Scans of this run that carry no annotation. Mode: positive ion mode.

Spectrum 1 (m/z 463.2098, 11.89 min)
```
170.216 44
297.243 31
317.092 39
320.327 46
362.136 34
400.391 51
405.445 34
407.139 79
410.372 40
413.342 53
417.370 56
418.362 145
419.393 34
428.430 58
431.321 167
435.456 34
444.422 109
445.373 509
446.361 999
446.966 34
454.849 32
```

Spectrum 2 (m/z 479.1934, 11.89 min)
```
117.010 46
147.117 32
149.036 51
179.046 77
181.025 386
189.030 33
193.062 40
245.093 46
369.181 999
391.105 39
423.133 51
447.168 190
479.194 117
```

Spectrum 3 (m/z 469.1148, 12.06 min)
```
184.032 907
184.992 62
278.237 52
298.258 34
397.274 50
409.257 33
413.043 999
414.090 178
423.268 253
424.237 75
434.183 42
450.296 639
451.352 454
452.404 78
```

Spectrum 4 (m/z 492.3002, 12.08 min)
```
184.185 66
194.067 56
194.958 999
196.181 51
230.176 48
362.347 47
399.661 52
402.241 51
405.450 51
429.287 136
431.437 54
432.215 49
433.281 109
447.305 485
456.491 48
460.333 111
468.194 57
471.767 54
474.264 632
475.294 101
483.441 109
484.057 69
```

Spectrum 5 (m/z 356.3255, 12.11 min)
```
133.103 91
199.970 57
227.284 101
237.302 79
238.212 53
255.103 109
269.049 127
280.203 149
282.299 40
283.252 131
293.170 229
294.037 61
296.276 151
297.975 38
299.124 45
310.235 108
311.290 999
318.195 403
320.248 173
322.329 56
338.208 413
339.283 381
```

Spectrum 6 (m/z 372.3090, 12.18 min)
```
85.021 104
211.261 47
212.184 76
313.229 224
314.229 999
317.209 59
328.329 31
```

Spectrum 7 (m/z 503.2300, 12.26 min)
```
135.116 16
165.030 20
217.098 543
224.089 36
297.123 29
315.134 22
353.186 173
371.196 24
447.168 450
503.231 999
```

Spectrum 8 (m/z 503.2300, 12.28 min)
```
216.974 88
224.093 39
353.239 77
447.163 999
458.202 44
485.318 113
486.337 79
```

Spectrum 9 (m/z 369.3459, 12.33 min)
```
128.953 52
147.117 120
149.045 41
161.133 41
181.025 999
189.163 41
257.056 51
313.121 55
327.077 892
369.350 174
```

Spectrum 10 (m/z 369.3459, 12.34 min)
```
180.920 153
296.220 999
313.096 179
324.238 163
327.133 166
351.222 268
352.314 47
```

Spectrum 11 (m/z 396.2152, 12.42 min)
```
133.028 48
193.064 527
221.095 46
231.080 35
233.059 105
249.090 56
259.074 127
277.085 999
318.209 79
336.220 34
```

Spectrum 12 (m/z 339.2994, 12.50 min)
```
157.127 105
195.035 256
210.216 414
223.121 354
253.860 258
283.184 999
284.210 349
304.040 489
307.246 617
321.317 811
322.286 771
```

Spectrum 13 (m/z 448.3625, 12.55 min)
```
103.064 58
128.953 999
140.979 63
149.024 96
150.004 65
209.267 57
217.098 204
218.102 150
265.772 62
281.243 60
291.329 62
298.128 91
311.211 54
436.869 60
```

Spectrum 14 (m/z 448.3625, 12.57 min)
```
141.138 39
290.223 33
385.246 999
403.266 837
404.202 129
430.406 88
431.333 61
```

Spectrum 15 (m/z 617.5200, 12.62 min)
```
163.186 39
302.231 207
320.242 999
338.253 110
418.246 36
543.453 37
581.486 719
599.499 350
617.511 83
```

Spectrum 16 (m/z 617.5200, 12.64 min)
```
302.222 45
581.582 649
599.471 999
600.458 151
```

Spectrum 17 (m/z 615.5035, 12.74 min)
```
181.096 80
219.104 78
227.105 59
306.151 72
356.963 103
358.222 150
469.231 103
509.355 94
510.258 947
517.450 321
527.252 223
528.296 999
530.530 127
541.731 160
553.139 81
555.187 133
559.238 64
582.547 149
585.344 109
597.504 489
598.474 331
601.133 97
```

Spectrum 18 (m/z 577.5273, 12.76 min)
```
217.912 238
239.235 79
263.252 62
265.226 268
280.103 291
297.200 143
298.178 76
320.374 92
321.323 77
406.263 88
467.124 924
489.340 70
503.462 162
519.562 117
531.503 94
532.506 99
533.320 91
542.560 108
545.546 101
559.462 999
560.495 883
561.476 79
```

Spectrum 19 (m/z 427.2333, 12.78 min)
```
111.046 40
128.964 163
140.875 31
269.133 999
287.161 223
342.189 137
381.257 35
409.316 72
```

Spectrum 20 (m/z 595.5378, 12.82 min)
```
184.055 139
194.088 217
207.105 126
220.048 175
260.140 125
278.158 113
298.153 119
320.316 214
396.181 675
487.350 123
494.123 474
515.194 161
516.348 171
535.279 273
536.502 144
537.536 184
539.203 184
563.350 278
572.748 175
577.409 999
578.376 163
586.699 182
```

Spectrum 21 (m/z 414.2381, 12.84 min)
```
105.071 62
129.054 67
155.994 52
158.011 124
169.048 93
170.011 454
172.025 54
174.004 74
184.027 166
188.021 200
196.028 64
198.042 64
210.042 163
215.142 216
224.058 73
238.072 107
249.115 75
313.119 413
325.272 77
328.827 61
336.182 999
354.171 118
```

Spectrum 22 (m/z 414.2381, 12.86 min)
```
193.192 51
211.047 39
255.263 43
256.085 54
263.067 49
269.177 54
282.224 56
301.358 78
313.193 175
314.209 44
325.283 49
326.239 46
336.174 554
352.085 368
354.252 323
358.193 236
368.413 78
369.258 517
378.876 64
396.130 999
397.300 181
412.442 110
```

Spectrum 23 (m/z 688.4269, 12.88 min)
```
320.234 999
377.220 40
390.247 52
391.094 61
431.208 44
433.038 31
503.425 42
603.261 33
629.501 31
670.499 213
671.444 146
```

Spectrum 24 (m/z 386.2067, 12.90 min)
```
313.086 503
314.198 67
327.243 39
341.309 42
368.415 182
369.176 999
```

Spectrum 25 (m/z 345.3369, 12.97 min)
```
109.101 202
168.998 137
172.033 159
192.245 185
232.130 573
246.145 827
298.212 586
313.224 999
327.232 401
343.685 144
```

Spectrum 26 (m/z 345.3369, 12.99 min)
```
123.030 187
154.966 745
161.118 689
162.173 203
185.118 325
191.054 360
202.973 130
218.035 266
219.158 440
246.274 466
247.058 494
257.074 387
286.315 948
299.241 169
313.347 332
314.311 495
317.308 999
327.401 727
328.132 821
```

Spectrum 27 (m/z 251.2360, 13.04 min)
```
93.070 62
95.085 246
97.065 42
97.101 94
107.085 100
109.101 152
121.101 126
123.116 72
135.116 193
137.132 34
139.111 39
141.127 36
149.132 64
151.148 47
153.070 38
153.127 571
169.158 282
181.158 45
195.137 38
233.225 116
241.987 62
251.233 999
```

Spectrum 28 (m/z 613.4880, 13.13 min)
```
164.893 26
276.104 33
357.696 54
385.362 125
442.369 21
446.408 27
527.229 229
528.160 79
557.303 119
569.253 111
572.988 26
583.269 93
595.086 69
613.486 999
```

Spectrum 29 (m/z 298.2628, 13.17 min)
```
263.210 123
280.320 168
281.198 999
```

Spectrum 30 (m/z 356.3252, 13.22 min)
```
155.090 205
164.955 80
198.108 95
208.944 64
282.066 78
283.115 136
284.314 359
296.205 108
297.107 118
311.093 526
338.326 999
339.376 558
```

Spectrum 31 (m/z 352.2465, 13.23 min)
```
99.963 35
109.101 48
316.220 60
317.246 60
320.256 109
334.236 40
334.272 65
335.294 162
336.153 54
350.652 49
352.244 999
```

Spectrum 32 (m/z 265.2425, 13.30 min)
```
109.073 112
122.091 93
136.947 53
149.105 140
195.233 72
223.115 182
247.284 999
```

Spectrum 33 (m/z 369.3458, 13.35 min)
```
147.116 32
181.025 143
327.077 999
369.348 80
```

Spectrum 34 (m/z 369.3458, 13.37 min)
```
292.181 47
296.189 999
313.031 77
323.391 47
324.188 182
327.005 169
351.293 59
```

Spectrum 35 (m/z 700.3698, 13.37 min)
```
175.014 36
181.025 126
227.047 38
231.077 38
283.109 139
313.119 378
331.104 36
369.182 499
487.128 116
543.189 999
599.252 799
655.315 220
```

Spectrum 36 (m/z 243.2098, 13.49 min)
```
81.074 36
94.961 37
109.078 77
111.123 68
121.162 159
125.000 40
131.057 161
133.027 94
135.134 164
145.064 361
147.068 489
149.925 57
159.130 625
161.043 336
173.103 999
175.115 108
183.165 38
185.072 35
187.177 810
201.257 541
215.226 260
225.094 65
```

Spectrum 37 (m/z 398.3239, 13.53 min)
```
85.015 78
219.167 146
227.135 44
237.139 210
241.139 63
255.189 117
269.160 119
283.173 135
297.185 46
339.237 999
353.137 154
380.246 54
381.272 43
```

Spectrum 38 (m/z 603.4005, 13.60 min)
```
265.281 42
319.246 73
503.379 35
505.305 38
518.183 75
545.439 999
546.305 45
567.767 31
585.523 184
586.502 50
```

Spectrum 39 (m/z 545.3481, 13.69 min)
```
184.134 180
248.088 102
266.117 463
320.214 134
387.170 110
427.206 114
447.320 320
456.424 259
460.443 195
483.106 251
484.342 135
485.205 98
487.316 599
488.170 149
499.382 283
500.435 282
506.047 89
509.531 132
513.330 85
526.409 343
527.415 999
528.412 335
```

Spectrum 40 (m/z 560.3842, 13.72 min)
```
280.234 44
281.332 109
320.232 57
403.297 117
419.930 48
420.702 41
431.383 67
432.666 39
435.473 70
445.442 42
455.277 42
487.311 80
497.456 202
513.836 51
515.342 999
516.201 58
524.623 205
525.664 140
528.388 105
541.595 44
542.455 427
543.489 328
```

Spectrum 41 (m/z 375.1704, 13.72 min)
```
263.046 999
319.109 900
375.171 205
```

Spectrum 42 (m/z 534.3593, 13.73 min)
```
128.953 35
375.172 145
376.174 682
377.177 847
431.237 36
432.236 401
433.240 999
474.870 32
488.296 54
489.302 407
534.355 64
```

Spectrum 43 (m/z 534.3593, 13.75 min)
```
432.270 87
433.222 187
488.527 220
489.337 999
```

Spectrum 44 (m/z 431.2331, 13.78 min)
```
98.984 999
208.952 322
210.949 161
223.099 42
263.046 31
319.108 250
320.919 48
375.171 759
431.234 32
```

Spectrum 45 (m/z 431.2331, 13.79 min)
```
208.880 31
318.901 181
320.878 337
375.150 999
```

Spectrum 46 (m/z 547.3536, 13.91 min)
```
105.054 398
120.925 419
129.922 352
133.085 874
164.921 999
184.072 487
243.992 398
266.139 650
375.157 766
431.223 460
527.689 465
```

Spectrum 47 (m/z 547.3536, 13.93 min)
```
203.147 106
249.916 168
268.185 136
305.093 331
374.727 203
403.130 132
439.283 181
449.225 400
455.386 116
459.393 341
484.464 201
485.199 123
487.322 434
488.433 179
502.415 203
507.420 164
509.244 116
511.344 235
519.206 121
528.701 628
529.391 403
530.520 999
```

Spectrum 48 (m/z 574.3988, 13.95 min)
```
185.137 36
269.338 36
291.217 105
335.230 82
342.310 61
389.315 68
403.197 105
433.210 56
487.338 479
493.323 42
500.405 33
511.371 144
512.031 34
516.498 149
529.262 999
530.206 36
538.378 67
541.355 37
552.451 59
556.189 441
557.306 94
565.417 83
```

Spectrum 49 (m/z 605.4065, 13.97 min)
```
265.206 215
267.303 48
321.367 34
465.137 32
546.471 161
547.405 999
560.415 39
587.441 180
```

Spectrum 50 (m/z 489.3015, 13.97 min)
```
210.109 35
319.109 52
320.112 147
321.114 155
375.170 93
376.174 614
377.177 999
432.235 44
433.239 162
```

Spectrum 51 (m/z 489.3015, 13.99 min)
```
376.257 51
377.181 59
431.142 34
432.267 255
433.255 999
434.298 33
```

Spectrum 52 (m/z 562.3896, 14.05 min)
```
266.145 160
284.202 145
334.231 142
338.320 191
433.481 120
462.217 108
476.577 131
477.273 198
480.169 139
489.578 129
499.433 390
502.321 112
504.203 124
506.018 208
510.196 140
517.251 650
518.038 311
527.604 131
534.372 114
544.383 999
545.313 206
553.973 187
```

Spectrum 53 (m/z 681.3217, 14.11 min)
```
183.977 35
194.959 999
227.263 39
314.097 38
572.051 50
587.565 32
605.544 99
621.460 86
623.641 57
641.201 37
649.282 31
662.988 58
663.661 115
664.451 37
```

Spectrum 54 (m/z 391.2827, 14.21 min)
```
113.117 682
129.046 81
149.062 271
261.186 439
279.099 959
318.999 402
349.779 326
373.215 999
374.457 244
377.130 738
```

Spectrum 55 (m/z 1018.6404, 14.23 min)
```
497.474 51
509.208 162
510.243 121
531.293 834
532.378 999
627.605 50
800.175 63
807.453 52
844.592 70
878.532 53
879.519 139
915.465 64
928.476 63
933.005 161
933.723 69
957.566 59
958.495 46
959.617 66
961.374 45
974.365 52
982.544 96
986.491 47
```

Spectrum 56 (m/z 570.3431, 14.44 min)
```
104.107 51
184.073 999
185.076 310
186.077 186
```

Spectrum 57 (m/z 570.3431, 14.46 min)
```
183.976 752
185.067 240
186.025 160
385.361 84
514.191 44
525.302 52
531.353 35
550.426 36
551.357 382
552.344 999
553.342 69
```

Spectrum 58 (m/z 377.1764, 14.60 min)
```
263.046 174
264.049 601
265.051 848
319.109 36
320.111 349
321.114 999
377.177 320
```

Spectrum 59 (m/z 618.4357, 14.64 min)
```
226.274 153
328.270 242
335.238 122
339.398 296
445.413 201
514.442 121
528.257 119
545.486 170
559.189 999
573.376 544
592.101 130
```

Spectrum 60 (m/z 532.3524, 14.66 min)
```
375.171 512
376.174 999
431.233 254
432.237 969
487.297 43
488.299 362
```

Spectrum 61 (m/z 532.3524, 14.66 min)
```
431.218 63
432.229 174
487.418 144
488.295 999
```

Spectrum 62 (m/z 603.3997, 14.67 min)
```
151.121 88
183.211 112
239.285 47
265.195 262
277.941 70
290.093 81
319.100 100
353.378 72
361.312 103
398.228 100
417.748 60
463.471 58
491.557 255
527.208 222
543.409 448
545.612 291
547.245 999
560.206 255
561.351 83
575.352 72
585.469 362
586.161 99
```

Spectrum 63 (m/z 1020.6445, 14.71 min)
```
457.397 57
531.292 328
532.382 837
533.360 999
534.482 355
535.364 82
618.653 128
649.615 57
682.390 68
755.507 118
775.396 362
804.384 64
852.691 42
908.642 130
923.422 201
933.880 107
967.490 135
976.577 95
991.442 148
1002.691 924
```

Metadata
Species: Mus musculus
Mass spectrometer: LTQ Orbitrap Velos
Study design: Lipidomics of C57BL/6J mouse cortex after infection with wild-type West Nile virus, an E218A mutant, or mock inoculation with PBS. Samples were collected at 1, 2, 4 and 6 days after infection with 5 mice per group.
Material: brain cortex
Method: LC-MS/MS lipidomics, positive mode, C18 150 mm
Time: 6 days
Strain: C57BL/6J
Treatment: wild-type West Nile virus
Extract: MPLEx chloroform/methanol, lipid phase
Project: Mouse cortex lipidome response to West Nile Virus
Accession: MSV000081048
